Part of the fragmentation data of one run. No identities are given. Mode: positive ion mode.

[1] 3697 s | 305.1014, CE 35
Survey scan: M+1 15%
s [30-100%]: 203.008

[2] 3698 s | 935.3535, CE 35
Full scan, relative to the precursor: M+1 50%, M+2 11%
w [0-10%]: 433.056,687.552 | m [10-30%]: 917.447 | s [30-100%]: 271.184,519.196

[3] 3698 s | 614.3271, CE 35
m [10-30%]: 468.658,570.503,577.857,597.344,604.712 | s [30-100%]: 267.195,556.386,569.340,595.387,596.340

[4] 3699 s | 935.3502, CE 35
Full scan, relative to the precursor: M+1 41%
w [0-10%]: 669.395,687.323,898.643,916.880,917.662 | m [10-30%]: 433.146 | s [30-100%]: 271.157,519.146

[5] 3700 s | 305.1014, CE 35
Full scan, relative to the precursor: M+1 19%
s [30-100%]: 203.015

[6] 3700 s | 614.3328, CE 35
w [0-10%]: 602.271 | m [10-30%]: 432.345,448.273,449.420,556.334,569.427,570.414,573.091,597.304 | s [30-100%]: 596.119

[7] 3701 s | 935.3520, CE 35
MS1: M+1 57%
w [0-10%]: 433.154,669.357,687.529 | m [10-30%]: 917.270 | s [30-100%]: 271.106,519.219

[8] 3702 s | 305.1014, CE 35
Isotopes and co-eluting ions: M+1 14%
s [30-100%]: 203.012

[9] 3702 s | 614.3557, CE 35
w [0-10%]: 448.351 | m [10-30%]: 450.151,569.345,570.195,581.892,584.077 | s [30-100%]: 556.293,595.694,596.372,597.342

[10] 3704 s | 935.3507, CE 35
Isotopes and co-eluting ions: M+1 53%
w [0-10%]: 433.181,669.285,687.194,917.761 | m [10-30%]: 917.145 | s [30-100%]: 271.158,519.211

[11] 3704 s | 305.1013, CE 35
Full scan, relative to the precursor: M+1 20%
s [30-100%]: 203.003

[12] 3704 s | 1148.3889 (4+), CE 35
m [10-30%]: 713.919,770.513,826.989,912.117,1419.418 | s [30-100%]: 926.058,961.587,1334.334,1369.859,1469.073

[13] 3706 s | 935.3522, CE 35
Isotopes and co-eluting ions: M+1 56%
w [0-10%]: 669.333,917.846 | m [10-30%]: 687.399,917.218 | s [30-100%]: 271.151,519.166

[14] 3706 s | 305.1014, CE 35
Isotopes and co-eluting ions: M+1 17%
s [30-100%]: 203.016

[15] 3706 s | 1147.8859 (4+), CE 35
m [10-30%]: 770.566,827.070,876.372,905.009,1357.614 | s [30-100%]: 961.703,1334.326,1369.846,1419.478,1468.843

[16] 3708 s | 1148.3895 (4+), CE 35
m [10-30%]: 827.217,876.461,926.064,1114.829,1468.988,1525.585 | s [30-100%]: 961.503,1334.464,1369.939,1419.381

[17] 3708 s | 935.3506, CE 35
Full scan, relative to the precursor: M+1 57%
w [0-10%]: 433.100,669.492,913.452,916.342 | m [10-30%]: 687.446,917.465 | s [30-100%]: 271.193,519.177

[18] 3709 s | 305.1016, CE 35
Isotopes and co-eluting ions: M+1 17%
s [30-100%]: 203.003

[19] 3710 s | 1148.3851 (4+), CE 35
m [10-30%]: 826.977,904.864,1250.272,1335.152 | s [30-100%]: 876.578,925.965,961.472,1334.306,1370.010,1419.524

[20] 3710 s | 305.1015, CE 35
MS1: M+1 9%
s [30-100%]: 202.989

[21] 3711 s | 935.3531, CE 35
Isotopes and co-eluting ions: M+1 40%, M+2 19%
w [0-10%]: 433.203,669.489,686.847,868.200,898.809 | m [10-30%]: 687.604,916.718,917.559 | s [30-100%]: 271.071,519.214

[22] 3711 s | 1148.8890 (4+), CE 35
m [10-30%]: 961.506,1370.530,1469.311,1525.922 | s [30-100%]: 876.621,926.299,962.107,1334.343,1335.106,1419.723

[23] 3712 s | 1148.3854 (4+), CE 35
m [10-30%]: 770.475,876.500,925.917,926.784,1673.350 | s [30-100%]: 961.538,1334.387,1369.816,1419.458,1468.976

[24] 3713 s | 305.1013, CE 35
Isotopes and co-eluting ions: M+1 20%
s [30-100%]: 202.983

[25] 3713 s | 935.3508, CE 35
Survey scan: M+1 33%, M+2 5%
w [0-10%]: 669.253,769.854,911.904,916.385,917.415 | m [10-30%]: 687.375 | s [30-100%]: 271.085,519.222

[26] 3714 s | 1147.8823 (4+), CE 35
m [10-30%]: 827.279,876.409,905.220,926.276,1419.429,1420.102,1469.146 | s [30-100%]: 961.764,1334.651,1370.258

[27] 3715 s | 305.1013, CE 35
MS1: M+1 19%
s [30-100%]: 203.008

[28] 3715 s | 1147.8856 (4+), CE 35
m [10-30%]: 1111.488,1205.692 | s [30-100%]: 622.630,823.235,975.445,985.515,1061.750,1121.498,1334.013,1674.028

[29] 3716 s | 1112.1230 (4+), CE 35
w [0-10%]: 535.553,859.743,1012.889,1066.562,1520.646 | m [10-30%]: 673.102,1094.162,1363.918,1408.818 | s [30-100%]: 1518.526

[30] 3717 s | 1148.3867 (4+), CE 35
m [10-30%]: 820.103,826.924,876.389,1468.897,1525.547 | s [30-100%]: 925.856,961.495,1334.385,1369.825,1419.470

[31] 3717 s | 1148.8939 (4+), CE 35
m [10-30%]: 827.019,876.765,926.280,961.490,962.182,1370.180,1419.402,1420.252,1469.573 | s [30-100%]: 1334.733

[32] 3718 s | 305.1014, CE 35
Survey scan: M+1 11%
s [30-100%]: 203.020

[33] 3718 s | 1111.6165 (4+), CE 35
w [0-10%]: 626.215,1091.298,1413.399,1519.385,1574.704 | m [10-30%]: 639.892,648.526,696.085 | s [30-100%]: 704.920,1518.500

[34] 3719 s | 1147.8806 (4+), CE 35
m [10-30%]: 770.398,827.116,867.519,876.675,1468.842 | s [30-100%]: 926.070,961.640,1334.431,1369.907,1419.351

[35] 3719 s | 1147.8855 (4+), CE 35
m [10-30%]: 876.500,926.258,1335.544,1369.844,1420.724,1469.280 | s [30-100%]: 961.738,1334.710,1370.540,1419.732

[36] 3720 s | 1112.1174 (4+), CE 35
w [0-10%]: 526.391,705.416,1160.113 | m [10-30%]: 648.650,704.711,1012.652,1363.865,1408.996,1575.181 | s [30-100%]: 1518.535

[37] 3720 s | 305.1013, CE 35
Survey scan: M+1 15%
s [30-100%]: 203.013

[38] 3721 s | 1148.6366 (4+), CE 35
w [0-10%]: 827.272 | m [10-30%]: 770.762,876.565,926.171,1419.372,1525.729 | s [30-100%]: 961.449,1334.625,1370.121,1469.163

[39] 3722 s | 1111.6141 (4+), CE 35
w [0-10%]: 456.887,826.418,998.670,1026.806,1050.588,1574.834 | m [10-30%]: 648.420,1519.144 | s [30-100%]: 705.062,1518.421

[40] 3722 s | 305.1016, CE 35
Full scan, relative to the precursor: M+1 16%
s [30-100%]: 203.000

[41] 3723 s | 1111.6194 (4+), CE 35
w [0-10%]: 1050.658,1408.874 | m [10-30%]: 648.476,704.870,705.581,1013.117,1364.313,1365.020 | s [30-100%]: 1518.854,1519.575

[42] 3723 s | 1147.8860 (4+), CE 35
m [10-30%]: 826.986,926.043,961.630,1130.725 | s [30-100%]: 876.550,1334.399,1369.930,1419.264,1468.994,1525.455

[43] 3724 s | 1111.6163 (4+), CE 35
w [0-10%]: 783.394 | m [10-30%]: 648.402,696.040,704.994,781.401,1094.840,1295.857,1363.768,1575.027 | s [30-100%]: 1518.508

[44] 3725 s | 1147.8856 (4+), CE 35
m [10-30%]: 827.256,876.778,926.331,1469.042,1469.955,1525.731 | s [30-100%]: 961.800,1334.838,1370.532,1419.697

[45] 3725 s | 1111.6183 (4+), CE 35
w [0-10%]: 696.183,1364.838,1408.880,1575.690 | m [10-30%]: 648.713,705.120,1013.090,1364.225 | s [30-100%]: 1518.832,1519.768

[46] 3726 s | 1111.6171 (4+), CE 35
m [10-30%]: 592.133,704.970,859.318,921.845,935.613,1050.281,1363.948,1408.913 | s [30-100%]: 1012.760,1518.582

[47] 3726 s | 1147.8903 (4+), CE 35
m [10-30%]: 876.432,926.064,1469.743,1525.609 | s [30-100%]: 827.022,961.784,1334.352,1335.060,1370.176,1419.589

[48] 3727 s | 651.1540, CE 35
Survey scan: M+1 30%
w [0-10%]: 433.152,565.101 | s [30-100%]: 271.066,519.120

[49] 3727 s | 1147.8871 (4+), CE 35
m [10-30%]: 735.633,885.387,926.348,958.731,1045.573,1334.990,1369.999,1798.189 | s [30-100%]: 904.870,1132.175

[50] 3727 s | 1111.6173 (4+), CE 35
w [0-10%]: 649.062,1365.048,1408.856,1409.887 | m [10-30%]: 648.300,1013.307,1364.309 | s [30-100%]: 705.194,1518.815,1519.575

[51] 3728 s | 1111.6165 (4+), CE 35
m [10-30%]: 512.190,539.491,556.376,639.488,705.127,940.088,965.840,1049.477,1388.195 | s [30-100%]: 1518.440

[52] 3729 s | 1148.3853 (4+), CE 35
m [10-30%]: 770.838,869.451,876.597,925.972,1335.335,1419.352,1461.273 | s [30-100%]: 961.685,1334.429,1369.880

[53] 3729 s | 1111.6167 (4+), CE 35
w [0-10%]: 1013.682,1365.054,1408.810 | m [10-30%]: 648.571,704.899,705.558,1012.885,1364.079,1518.373 | s [30-100%]: 1519.268

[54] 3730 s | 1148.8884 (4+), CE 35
m [10-30%]: 827.248,876.696,912.218,926.169,961.521,962.233,1419.931,1525.841 | s [30-100%]: 1334.905,1370.437

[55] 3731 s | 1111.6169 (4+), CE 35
s [30-100%]: 639.347,705.177,737.129,1093.453,1295.978,1363.595,1408.834,1518.868,1519.688,1550.479

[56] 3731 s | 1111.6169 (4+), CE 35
m [10-30%]: 648.289,649.081,1364.166,1408.833,1409.852 | s [30-100%]: 705.154,1013.154,1518.443,1519.059,1519.687

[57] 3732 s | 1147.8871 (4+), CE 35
m [10-30%]: 820.108,905.215,926.316,961.598,1012.561,1369.977,1419.453,1469.302 | s [30-100%]: 1076.600,1334.492

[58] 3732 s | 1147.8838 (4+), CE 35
m [10-30%]: 827.161,1371.026 | s [30-100%]: 876.741,926.211,961.812,1334.297,1335.050,1370.204,1419.993,1469.256

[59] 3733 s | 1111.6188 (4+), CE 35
m [10-30%]: 639.426,705.673,859.526,868.713,949.710,1012.673,1045.704,1093.706 | s [30-100%]: 704.854,1518.325

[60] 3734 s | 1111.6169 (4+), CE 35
w [0-10%]: 1408.902,1409.918,1575.682 | m [10-30%]: 648.577,704.947,705.581,1012.984,1364.510 | s [30-100%]: 1518.631,1519.306

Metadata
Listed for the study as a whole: Petroselinum crispum, blank sample
MS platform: LTQ-FT (Thermo Fisher Scientific)
Sample: tissue: shoot; organism: Petroselinum crispum; treatment: cultivation shelf grown; cultivar: Paramount
Data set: LC-MS analysis of parsley
